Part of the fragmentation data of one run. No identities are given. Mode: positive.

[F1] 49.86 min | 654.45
576.4955 321
430.2365 74
429.2330 303
416.1475 130
340.3581 45
266.2756 86
265.2717 772
264.2683 999
250.2530 48
239.2368 106
233.1741 72
227.2002 87
175.1329 185
157.1223 78

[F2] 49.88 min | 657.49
578.5042 113
577.4998 278
576.4958 599
430.2366 179
429.2328 472
416.1465 180
307.2629 141
291.2170 106
278.2835 133
264.2683 138
233.1745 481
227.2002 282
175.1329 999
157.1222 436

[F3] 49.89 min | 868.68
284.2668 172
283.2631 999
256.2355 43
255.2314 524
228.2037 83
227.2002 485
200.1721 106
199.1693 897

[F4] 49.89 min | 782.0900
679.4587 180
523.4716 535
393.2970 177
361.0262 195
360.0284 236
359.0281 788
340.3569 280
338.3416 185
313.2733 604
307.2624 367
285.2422 486
233.1748 510
227.2002 265
175.1330 999

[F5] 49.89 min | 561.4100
451.2394 70
419.2346 100
413.2660 58
364.1743 108
363.1716 338
340.3571 233
307.1093 73
299.0609 66
233.1744 159
228.2039 196
227.2005 999
219.2110 96
175.1330 344
157.1224 152

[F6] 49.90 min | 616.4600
340.3569 76
278.2839 87
265.2718 211
264.2683 999
233.1746 105
227.2004 48
175.1329 247
157.1223 92
133.0860 46

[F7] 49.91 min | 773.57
370.3390 273
369.3359 999
359.0279 116
355.0693 87
340.3575 119
313.3087 90
307.2625 202
299.0607 86
291.2157 67
285.0091 66
233.1745 295
184.0731 196
176.1366 70
175.1328 645

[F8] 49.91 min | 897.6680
359.0278 118
310.2820 415
309.2787 750
299.0614 123
256.2349 192
255.2317 981
233.1749 116
228.2040 164
227.2004 977
200.1727 300
199.1693 999
175.1330 303
157.1224 162
133.0861 117

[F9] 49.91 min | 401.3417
163.1481 332
149.1325 607
135.1170 514
123.1171 610
121.1014 462
109.1015 999
107.0859 483
97.1017 346
95.0860 941
83.0861 492
81.0705 780
71.0863 438
69.0706 611
57.0707 572

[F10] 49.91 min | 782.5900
523.4723 732
447.2917 160
360.0280 229
359.0278 494
340.3563 267
313.2732 990
307.2618 356
285.2423 999
264.2680 197
233.1742 389
227.2008 223
219.1742 179
211.2058 173
175.1328 946

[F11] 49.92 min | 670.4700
385.2946 503
367.2852 223
359.0282 161
357.0669 149
355.0687 600
299.0613 435
286.0098 171
285.0091 542
240.2396 168
239.2368 999
233.1745 159
227.2005 197
225.0429 157
175.1332 269

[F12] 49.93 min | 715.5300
526.4821 41
525.4791 299
524.4754 999
523.4724 296
307.2619 73
300.2628 60
299.2576 49
233.1748 114
227.2002 152
195.0029 354
175.1330 287
157.1223 135

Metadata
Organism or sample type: Theonella swinhoei
Acquired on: Q Exactive
Preparation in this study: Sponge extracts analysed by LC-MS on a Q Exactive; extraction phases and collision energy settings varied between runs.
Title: Theonella swinhoei (white chemotype)
